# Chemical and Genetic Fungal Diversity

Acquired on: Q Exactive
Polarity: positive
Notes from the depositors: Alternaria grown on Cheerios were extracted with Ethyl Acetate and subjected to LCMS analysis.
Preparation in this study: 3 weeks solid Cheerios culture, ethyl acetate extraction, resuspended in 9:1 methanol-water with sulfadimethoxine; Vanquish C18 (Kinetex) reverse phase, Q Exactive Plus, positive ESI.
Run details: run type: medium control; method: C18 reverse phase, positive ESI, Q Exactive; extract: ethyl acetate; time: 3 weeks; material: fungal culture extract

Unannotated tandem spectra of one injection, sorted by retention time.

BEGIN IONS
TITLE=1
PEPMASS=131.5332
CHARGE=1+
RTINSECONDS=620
72.0804 2
86.0962 11
88.0040 36
89.0018 7
97.0093 37
98.0071 7
110.0192 5
111.0200 100
112.0176 23
115.9633 10
117.9593 2
120.0252 7
END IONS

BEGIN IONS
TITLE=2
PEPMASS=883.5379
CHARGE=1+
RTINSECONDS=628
95.0856 4
119.0853 57
400.2044 14
402.2206 8
416.1984 5
418.2152 16
419.1734 6
427.2504 21
433.1900 7
447.2040 4
454.2522 26
472.2625 98
473.2667 14
522.2264 7
526.3112 7
579.2988 27
580.3033 6
593.3146 11
607.3329 5
649.3398 7
651.3582 6
739.4229 24
740.4272 8
793.4706 5
811.4796 54
812.4847 19
865.5279 6
883.5374 100
END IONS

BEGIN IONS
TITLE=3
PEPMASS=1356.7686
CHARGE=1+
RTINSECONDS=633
410.1399 20
412.1560 70
413.1590 17
428.1504 12
430.1660 22
440.1875 17
453.1824 13
465.1310 21
483.2061 13
484.2131 80
485.2180 24
501.2150 33
502.2227 56
503.2278 12
525.2391 37
596.2519 14
609.2980 22
697.3094 19
769.3826 18
841.4402 43
842.4420 25
855.4221 12
869.4719 15
894.4791 13
912.4908 100
913.4935 65
926.4706 23
927.4769 15
END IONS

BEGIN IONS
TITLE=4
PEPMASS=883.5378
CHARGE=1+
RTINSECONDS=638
81.0697 3
398.1899 3
400.2043 10
402.2207 5
416.1983 4
418.2162 10
419.1747 5
433.1901 6
447.2049 3
454.2516 19
455.2608 3
472.2624 69
473.2657 12
522.2270 3
526.3092 8
579.2985 19
580.3047 5
593.3159 7
607.3290 4
649.3398 5
651.3557 5
739.4236 20
740.4290 6
793.4749 4
811.4800 48
812.4832 18
865.5265 5
883.5367 100
END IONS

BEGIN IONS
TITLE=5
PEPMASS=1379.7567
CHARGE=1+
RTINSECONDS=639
236.0888 22
380.2185 18
381.2218 6
394.1969 12
395.2014 8
410.1396 6
412.1559 26
430.1659 7
434.2650 6
450.2601 17
465.1293 7
484.2131 30
485.2183 7
501.2165 8
502.2241 18
524.2030 7
525.2430 14
697.3113 9
767.3637 5
769.3866 8
839.4233 9
841.4415 13
912.4913 8
928.4819 6
935.4817 19
936.4836 36
937.4878 11
1379.7578 100
END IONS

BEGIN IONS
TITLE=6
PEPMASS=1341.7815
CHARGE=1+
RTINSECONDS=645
410.1393 11
412.1559 58
412.2802 12
430.1663 33
440.1878 12
453.1836 10
465.1298 12
483.2057 22
484.2131 74
485.2204 20
501.2158 53
502.2234 59
525.2400 40
596.2485 11
607.2419 11
609.2985 14
697.3112 24
769.3829 26
797.4174 10
823.4290 26
841.4393 65
842.4448 20
851.4534 11
869.4709 29
894.4802 45
895.4824 12
912.4910 100
913.4924 36
END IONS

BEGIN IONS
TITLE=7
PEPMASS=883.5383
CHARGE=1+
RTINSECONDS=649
398.1402 6
400.2049 14
402.2209 8
416.2004 5
418.2152 18
419.1749 7
433.1913 7
447.2068 4
454.2527 26
470.1953 6
472.2625 100
473.2659 18
488.2110 5
522.2293 5
526.3087 11
579.2990 35
580.3004 7
593.3145 10
607.3312 6
649.3407 8
651.3572 7
739.4244 28
740.4269 9
793.4704 5
811.4804 60
812.4846 19
865.5256 4
883.5368 94
END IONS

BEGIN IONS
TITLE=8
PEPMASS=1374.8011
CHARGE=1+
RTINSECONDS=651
410.1399 27
412.1557 85
413.1604 22
426.1346 21
430.1666 36
440.1871 19
465.1321 31
482.1991 17
483.2063 22
484.2133 82
485.2180 23
501.2156 61
502.2223 53
525.2397 43
623.2326 17
697.3105 19
767.3682 20
769.3814 16
839.4225 25
841.4375 43
842.4438 17
855.4199 22
894.4769 17
910.4801 19
912.4911 100
913.4945 44
928.4848 88
929.4864 18
END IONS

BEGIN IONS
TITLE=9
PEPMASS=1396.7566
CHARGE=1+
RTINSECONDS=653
236.0888 28
271.1666 17
380.2189 30
381.2233 7
394.1950 10
412.1555 24
430.1672 9
434.2670 10
448.2450 8
465.1260 7
466.2552 91
467.2580 25
484.2128 25
502.2237 17
524.2035 10
525.2427 13
690.2906 27
691.2939 16
841.4379 9
912.4891 9
935.4807 57
936.4825 36
950.4584 7
951.4709 9
966.4660 12
967.4630 9
1378.7371 7
1396.7527 100
END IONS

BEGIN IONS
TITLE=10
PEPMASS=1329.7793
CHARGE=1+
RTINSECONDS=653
410.1364 12
412.1560 49
413.1594 13
430.1652 23
440.1859 12
465.1302 13
471.2075 25
472.2134 100
473.2183 14
483.2065 14
484.2125 60
485.2172 18
501.2156 41
502.2229 44
503.2276 11
525.2399 27
596.2537 10
609.2991 15
697.3159 11
769.3835 12
841.4397 37
842.4427 21
869.4742 13
894.4768 19
895.4818 13
900.4835 22
912.4911 78
913.4921 49
END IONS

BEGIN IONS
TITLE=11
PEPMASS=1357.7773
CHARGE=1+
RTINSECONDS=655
410.1400 6
412.1558 21
430.1669 10
440.1864 7
465.1302 9
482.1971 7
483.2057 9
484.2129 20
485.2202 6
500.2090 6
501.2158 19
502.2228 14
525.2392 11
596.2515 5
609.2984 6
623.2365 9
767.3674 11
795.4005 6
839.4257 15
841.4402 10
857.4355 11
867.4574 6
910.4761 17
912.4908 32
913.4935 8
927.4828 6
928.4858 100
929.4888 22
END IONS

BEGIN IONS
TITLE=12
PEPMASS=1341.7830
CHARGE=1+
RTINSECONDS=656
410.1389 8
412.1556 31
412.2812 6
430.1661 17
440.1874 9
453.1822 6
465.1303 7
483.2054 17
484.2130 52
485.2189 9
501.2155 34
502.2231 31
525.2394 25
596.2511 6
607.2425 6
609.2972 7
679.2941 5
697.3102 14
769.3837 11
797.4121 5
823.4301 11
841.4399 39
842.4439 11
869.4722 15
894.4790 27
895.4833 8
912.4908 100
913.4940 26
END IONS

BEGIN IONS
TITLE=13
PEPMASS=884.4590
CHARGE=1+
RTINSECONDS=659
396.1253 18
398.1406 69
400.2041 12
416.1512 23
418.2151 13
426.1739 10
437.0992 11
454.2516 23
469.1903 10
470.1969 71
471.2038 15
472.2629 100
473.2668 31
487.2003 27
488.2076 45
511.2246 38
579.2992 31
580.3005 11
593.3151 11
669.2786 15
739.4229 22
740.4265 15
741.3425 14
811.4812 50
812.4852 44
813.4044 50
814.4074 16
841.4413 18
END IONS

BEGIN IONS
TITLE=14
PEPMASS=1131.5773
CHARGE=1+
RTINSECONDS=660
410.1399 8
412.1556 39
412.2800 6
428.1483 5
430.1666 12
440.1876 7
453.1823 6
465.1303 14
483.2081 7
484.2130 43
485.2198 7
501.2161 19
502.2232 31
525.2399 21
607.2431 7
609.2776 7
679.3019 6
680.3079 5
697.3107 16
769.3825 14
823.4313 8
841.4404 43
842.4435 9
869.4715 14
894.4786 9
912.4907 100
913.4942 29
1131.5770 54
END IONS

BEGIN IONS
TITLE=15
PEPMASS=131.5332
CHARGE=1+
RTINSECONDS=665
78.9984 4
85.0757 2
86.0962 4
87.0038 8
88.0040 29
89.0016 8
97.0093 22
98.0070 6
100.0139 4
110.0197 10
111.0199 100
112.0176 21
113.9633 4
115.9639 10
117.9592 3
120.0251 5
END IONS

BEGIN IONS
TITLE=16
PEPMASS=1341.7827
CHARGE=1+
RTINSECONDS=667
410.1387 6
412.1559 30
412.2802 4
413.1599 4
430.1664 10
440.1875 8
453.1836 4
465.1310 6
466.2010 3
483.2055 19
484.2130 50
485.2183 8
501.2160 17
502.2232 23
525.2396 19
596.2523 5
607.2432 5
609.2966 5
679.2997 4
697.3105 9
769.3830 9
823.4303 5
841.4400 30
842.4439 7
869.4717 10
894.4795 13
912.4909 100
913.4934 19
END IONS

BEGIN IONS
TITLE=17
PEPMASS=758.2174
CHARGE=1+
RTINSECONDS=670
73.0467 12
86.0959 4
91.0572 47
114.0730 16
149.0445 13
167.0550 46
184.0729 44
190.0711 7
221.0839 5
225.0424 22
227.0222 4
239.0942 33
240.0955 3
281.0502 11
283.0298 4
285.0088 9
299.0607 100
300.0618 15
322.0764 6
342.9960 4
344.9751 15
355.0685 18
359.0272 42
360.0274 6
367.9915 4
415.0351 16
429.0875 15
503.1061 11
END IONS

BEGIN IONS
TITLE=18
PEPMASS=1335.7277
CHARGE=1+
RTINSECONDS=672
163.0233 11
236.0885 17
380.2181 20
398.1399 6
412.1559 15
434.2638 7
465.1311 5
470.1966 6
484.2126 19
488.2114 5
501.2207 4
502.2246 14
524.2084 4
525.2444 6
697.3162 4
755.3727 4
813.4213 5
827.4302 4
841.4422 10
863.4265 5
898.4722 4
906.4468 5
907.4478 11
912.4897 9
917.4747 4
935.4818 49
936.4879 12
1335.7325 100
END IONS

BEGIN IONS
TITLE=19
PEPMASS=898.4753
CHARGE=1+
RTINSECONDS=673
396.1239 24
398.1402 84
410.1413 18
412.1570 78
416.1512 30
430.1690 26
440.1880 14
451.1145 26
469.1904 15
470.1974 91
471.2040 19
484.2134 84
485.2196 20
487.2003 37
488.2078 70
501.2164 37
502.2238 66
511.2243 29
525.2395 27
593.2275 18
595.2823 20
665.2861 15
683.2966 34
755.3679 29
827.4263 94
828.4293 32
855.4570 31
898.4755 100
END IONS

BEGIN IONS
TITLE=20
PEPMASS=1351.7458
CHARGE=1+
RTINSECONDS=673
412.1571 4
484.2110 4
502.2222 3
685.4318 31
686.4354 95
687.4386 100
688.4420 46
689.4436 5
726.4608 3
727.4627 9
728.4651 10
729.4697 4
922.4656 2
1351.7386 15
END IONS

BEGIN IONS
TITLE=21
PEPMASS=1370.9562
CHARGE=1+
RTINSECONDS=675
327.0771 3
383.1392 11
384.1424 2
439.2016 41
440.2049 10
495.2641 100
496.2676 27
497.2699 3
551.3268 58
552.3303 19
553.3342 3
607.3887 47
608.3923 17
609.3931 3
663.4508 62
664.4542 24
665.4579 4
708.5077 8
END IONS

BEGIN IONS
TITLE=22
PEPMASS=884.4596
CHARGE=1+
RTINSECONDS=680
396.1252 21
398.1402 90
399.1445 12
412.1628 13
414.1333 14
416.1512 32
426.1739 14
437.0987 11
439.1675 15
469.1899 22
470.1970 100
471.2029 22
472.2621 42
473.2654 14
484.2173 12
487.2003 45
488.2076 68
511.2241 55
512.2241 13
579.2159 12
581.2639 14
669.2812 26
741.3505 19
811.4872 24
812.4964 17
813.4079 81
814.4115 23
841.4411 31
END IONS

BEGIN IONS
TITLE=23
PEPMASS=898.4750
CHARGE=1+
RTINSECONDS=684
396.1240 15
398.1402 52
410.1415 12
412.1570 44
416.1510 18
430.1690 17
451.1143 16
469.1893 10
470.1973 59
471.2047 12
484.2134 52
485.2187 11
487.2004 31
488.2079 46
501.2169 27
502.2234 42
511.2240 15
525.2397 14
593.2285 11
595.2826 15
665.2853 14
683.2954 27
755.3674 21
827.4256 94
828.4286 29
855.4564 31
856.4616 10
898.4750 100
END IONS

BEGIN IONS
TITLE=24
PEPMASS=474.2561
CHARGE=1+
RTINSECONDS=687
62.9817 4
173.0057 3
190.0839 11
199.9893 2
214.0820 3
229.0679 33
254.9181 2
268.7484 3
273.0586 27
415.2799 3
430.2349 3
451.1136 11
452.1222 3
456.2513 5
474.2577 100
END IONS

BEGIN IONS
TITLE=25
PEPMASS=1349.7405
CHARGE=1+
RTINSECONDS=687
163.0229 5
236.0888 13
380.2188 7
398.1412 9
410.1387 7
412.1561 23
430.1696 5
465.1321 7
470.1963 11
484.2126 29
488.2063 8
501.2169 7
502.2249 17
525.2410 12
685.4316 38
686.4352 46
687.4384 10
755.3653 6
769.3796 6
827.4276 11
841.4435 7
898.4730 7
912.4944 7
920.4597 11
921.4612 11
934.4732 6
935.4796 7
1349.7488 100
END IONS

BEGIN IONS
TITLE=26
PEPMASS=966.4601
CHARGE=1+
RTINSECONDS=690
396.1243 5
398.1399 18
412.1568 18
416.1533 6
430.1685 5
451.1158 6
469.1914 4
470.1977 19
484.2133 15
487.2005 9
488.2073 13
501.2168 10
502.2225 13
511.2248 9
525.2392 8
593.2286 6
595.2792 4
683.2985 11
755.3656 10
809.4171 4
827.4253 36
828.4278 11
855.4571 10
880.4628 8
898.4750 100
899.4786 32
920.4619 7
966.4565 28
END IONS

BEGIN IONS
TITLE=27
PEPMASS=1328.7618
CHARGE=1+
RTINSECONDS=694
410.1393 15
412.1558 63
413.1559 15
430.1678 24
431.1680 12
440.1878 14
470.1944 14
483.2053 19
484.2128 62
485.2179 21
501.2157 33
502.2233 49
525.2413 32
609.2979 22
697.3115 15
769.3799 16
827.4269 27
828.4236 17
841.4401 38
842.4438 27
869.4698 13
880.4659 14
894.4747 15
895.4789 15
898.4761 57
899.4796 30
912.4904 100
913.4930 64
END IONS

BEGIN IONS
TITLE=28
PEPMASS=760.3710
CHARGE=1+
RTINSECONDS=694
81.0696 3
86.0962 13
95.0851 3
124.9995 7
184.0729 100
185.0766 7
214.1071 8
236.1482 14
334.1098 12
410.1422 3
416.1378 7
428.1491 3
433.2133 8
443.1971 3
444.1328 4
498.3746 4
503.2181 4
529.1970 33
545.1899 13
570.2237 4
671.3116 26
672.3115 10
689.3209 22
690.3234 3
712.3405 11
717.3661 3
742.3643 7
760.3705 67
END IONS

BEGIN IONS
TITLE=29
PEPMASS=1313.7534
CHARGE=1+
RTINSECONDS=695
398.1393 24
412.1566 86
413.1597 19
430.1664 33
465.1299 18
470.1959 31
483.2062 27
484.2137 78
485.2167 17
488.2084 28
501.2163 51
502.2235 58
503.2255 18
525.2379 42
697.3083 22
813.4119 43
823.4214 18
827.4247 37
841.4373 59
869.4657 17
880.4554 21
884.4543 83
885.4567 26
894.4755 17
898.4762 83
899.4735 19
912.4915 100
913.4917 44
END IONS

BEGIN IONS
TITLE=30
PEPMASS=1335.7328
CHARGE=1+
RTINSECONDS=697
163.0235 7
236.0889 10
380.2186 8
398.1405 5
412.1568 10
430.1690 3
434.2649 4
470.1969 7
484.2139 11
488.2084 7
501.2185 4
502.2233 9
511.2254 4
525.2401 6
683.2955 4
741.3533 3
755.3700 4
813.4106 6
827.4246 6
841.4404 8
863.4199 3
898.4731 3
907.4484 6
912.4924 4
921.4653 4
935.4807 23
936.4876 5
1335.7327 100
END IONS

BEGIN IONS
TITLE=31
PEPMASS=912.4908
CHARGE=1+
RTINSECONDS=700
270.0418 8
288.0520 8
408.1237 9
410.1392 20
412.1557 87
412.2805 14
413.1599 14
428.1500 10
430.1663 33
440.1879 14
453.1824 8
465.1308 13
483.2063 15
484.2130 100
485.2182 18
501.2162 37
502.2236 84
503.2283 10
525.2397 25
607.2437 13
609.2977 13
679.3018 14
697.3118 16
769.3832 18
841.4407 58
842.4437 16
869.4727 19
912.4913 62
END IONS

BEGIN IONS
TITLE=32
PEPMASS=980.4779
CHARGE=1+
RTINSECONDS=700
306.2783 10
410.1400 16
412.1559 60
412.2813 11
413.1608 9
428.1526 9
430.1660 23
440.1880 11
453.1834 7
465.1309 15
483.2052 11
484.2130 72
485.2175 10
501.2164 23
502.2231 46
525.2391 30
607.2446 10
609.2969 8
679.3001 8
697.3114 17
769.3832 17
841.4410 44
842.4456 12
869.4723 13
894.4772 8
912.4916 100
913.4927 28
980.4777 22
END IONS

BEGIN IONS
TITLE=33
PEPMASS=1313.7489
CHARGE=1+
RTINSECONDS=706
309.2782 100
398.1396 38
412.1568 56
416.1491 20
430.1684 31
470.1976 46
484.2145 60
485.2162 20
487.2004 16
488.2083 22
501.2167 38
502.2235 46
511.2238 23
525.2399 24
683.2949 17
755.3671 16
769.3817 18
813.4116 44
827.4282 48
841.4421 47
855.4595 23
880.4656 23
884.4585 80
885.4576 16
898.4766 94
899.4751 17
912.4924 54
913.4931 22
END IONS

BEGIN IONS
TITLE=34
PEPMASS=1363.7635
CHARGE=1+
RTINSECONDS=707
236.0889 14
380.2185 9
410.1400 5
412.1557 25
430.1664 10
434.2656 8
440.1863 5
465.1308 6
483.2058 7
484.2130 32
485.2164 5
501.2153 11
502.2241 23
525.2399 17
607.2469 6
679.3015 5
697.3103 12
769.3838 17
797.4128 5
823.4329 5
841.4401 24
842.4445 8
869.4702 10
912.4904 18
916.4652 5
934.4737 38
935.4778 19
1363.7634 100
END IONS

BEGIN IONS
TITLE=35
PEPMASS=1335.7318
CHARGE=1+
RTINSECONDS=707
163.0236 6
236.0888 8
380.2178 7
398.1399 14
412.1566 12
416.1514 5
430.1680 4
440.1877 4
451.1143 4
465.1308 4
470.1972 16
484.2137 14
488.2083 11
501.2163 4
502.2234 10
511.2247 8
525.2399 7
683.2950 6
755.3663 7
813.4106 6
827.4265 10
841.4409 6
855.4557 5
898.4735 7
907.4490 5
921.4627 4
935.4803 13
1335.7329 100
END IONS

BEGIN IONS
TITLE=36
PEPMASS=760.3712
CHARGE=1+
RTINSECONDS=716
86.0961 8
124.9994 3
184.0730 100
185.0764 9
334.1079 3
416.1374 3
433.2144 3
529.1984 13
530.1998 3
545.1937 5
570.2249 3
671.3115 11
689.3212 13
690.3259 5
742.3588 4
760.3699 34
END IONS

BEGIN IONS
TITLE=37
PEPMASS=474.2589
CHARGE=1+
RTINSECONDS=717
62.9818 14
87.0440 3
185.8181 3
190.0844 4
214.0817 3
229.0678 46
230.0724 3
241.0682 11
273.0566 41
403.1976 3
430.2325 3
456.2472 6
474.2578 100
END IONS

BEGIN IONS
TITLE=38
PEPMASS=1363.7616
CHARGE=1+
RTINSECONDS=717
236.0886 17
380.2181 11
410.1391 8
412.1557 33
412.2803 6
430.1664 12
434.2639 9
440.1876 6
453.1819 5
465.1306 7
483.2061 6
484.2126 38
485.2191 7
501.2163 9
502.2233 25
524.2047 5
525.2401 16
607.2443 7
697.3099 11
769.3817 13
823.4316 5
841.4408 20
842.4439 5
869.4734 9
912.4894 18
934.4728 46
935.4778 23
1363.7626 100
END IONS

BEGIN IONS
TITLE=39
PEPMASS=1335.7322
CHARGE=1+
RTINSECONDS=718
163.0234 8
236.0887 10
380.2183 8
398.1397 18
412.1571 17
416.1513 7
430.1693 6
465.1302 5
470.1973 22
484.2134 22
487.2011 6
488.2079 16
501.2178 5
502.2236 14
511.2244 11
525.2410 9
683.2957 9
741.3522 6
755.3680 9
813.4125 8
827.4265 13
841.4401 7
855.4572 6
898.4751 7
907.4470 5
921.4655 7
935.4813 12
1335.7325 100
END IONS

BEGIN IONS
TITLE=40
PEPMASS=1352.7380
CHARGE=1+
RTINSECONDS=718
236.0885 13
380.2181 10
412.1544 26
413.1597 17
470.1974 12
471.1998 9
484.2126 31
485.2163 22
486.2197 11
502.2220 20
503.2258 15
525.2422 12
526.2437 10
756.3713 10
770.3846 10
828.4288 14
829.4304 11
841.4395 10
842.4402 13
843.4490 11
899.4749 11
900.4851 14
912.4901 15
913.4922 9
914.4997 9
922.4652 14
923.4677 12
1352.7538 100
END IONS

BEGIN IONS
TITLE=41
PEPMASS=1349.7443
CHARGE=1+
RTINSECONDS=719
163.0235 5
236.0887 9
380.2184 11
398.1404 9
410.1397 5
412.1559 26
430.1680 7
440.1876 5
465.1295 7
470.1975 12
484.2129 28
485.2182 5
488.2084 6
501.2172 6
502.2236 19
511.2254 5
525.2402 13
683.2967 6
697.3101 7
755.3674 9
769.3833 8
827.4265 14
841.4402 12
898.4744 10
912.4915 9
921.4637 11
935.4802 7
1349.7489 100
END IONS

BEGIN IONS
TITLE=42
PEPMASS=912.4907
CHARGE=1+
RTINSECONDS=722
270.0414 12
288.0520 10
408.1242 13
410.1396 26
412.1556 96
412.2799 14
413.1597 10
428.1506 12
430.1663 31
440.1869 15
465.1306 15
482.1978 9
483.2061 15
484.2129 100
485.2195 13
501.2159 38
502.2234 72
525.2399 20
596.2527 9
607.2446 11
609.2969 12
679.3002 15
697.3109 17
769.3833 17
841.4402 62
842.4421 9
869.4719 21
912.4908 68
END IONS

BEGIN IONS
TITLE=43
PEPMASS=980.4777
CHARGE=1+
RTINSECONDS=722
306.2781 40
307.2813 14
308.2935 13
410.1395 19
412.1555 86
412.2801 14
413.1593 12
428.1510 10
430.1665 29
440.1875 16
453.1825 12
465.1304 16
483.2053 14
484.2128 100
485.2179 17
501.2163 29
502.2234 61
525.2396 41
607.2425 12
609.2966 11
697.3106 22
769.3830 21
841.4399 49
842.4435 13
869.4724 15
912.4907 100
913.4933 28
980.4774 21
END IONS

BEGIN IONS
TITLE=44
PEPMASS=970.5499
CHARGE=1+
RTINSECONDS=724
408.1242 8
410.1399 18
412.1558 75
412.2802 11
413.1595 10
428.1504 9
430.1662 25
440.1877 12
453.1828 10
465.1307 14
483.2063 12
484.2130 87
485.2189 14
501.2162 31
502.2234 54
503.2276 7
525.2397 35
596.2521 7
607.2440 10
609.2976 8
697.3113 20
769.3842 18
841.4405 49
842.4439 15
869.4717 15
894.4814 8
912.4913 100
913.4939 33
END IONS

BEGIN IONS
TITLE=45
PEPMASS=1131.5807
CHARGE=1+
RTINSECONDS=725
410.1394 13
412.1558 60
412.2809 9
413.1596 8
428.1525 7
430.1662 22
440.1863 14
453.1826 9
465.1302 23
483.2052 11
484.2131 72
485.2184 13
501.2165 22
502.2235 49
525.2401 31
607.2429 10
609.2767 12
697.3111 22
769.3832 23
797.4160 8
823.4308 11
841.4405 52
842.4443 15
869.4719 17
894.4815 8
912.4911 100
913.4937 28
1131.5723 67
END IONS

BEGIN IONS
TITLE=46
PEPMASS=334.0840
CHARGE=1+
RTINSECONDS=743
158.9735 10
176.9840 4
252.0303 7
269.0099 3
270.0416 74
271.0443 5
288.0521 82
289.0551 6
293.0575 100
294.0604 9
311.0680 26
312.0709 2
334.0838 19
END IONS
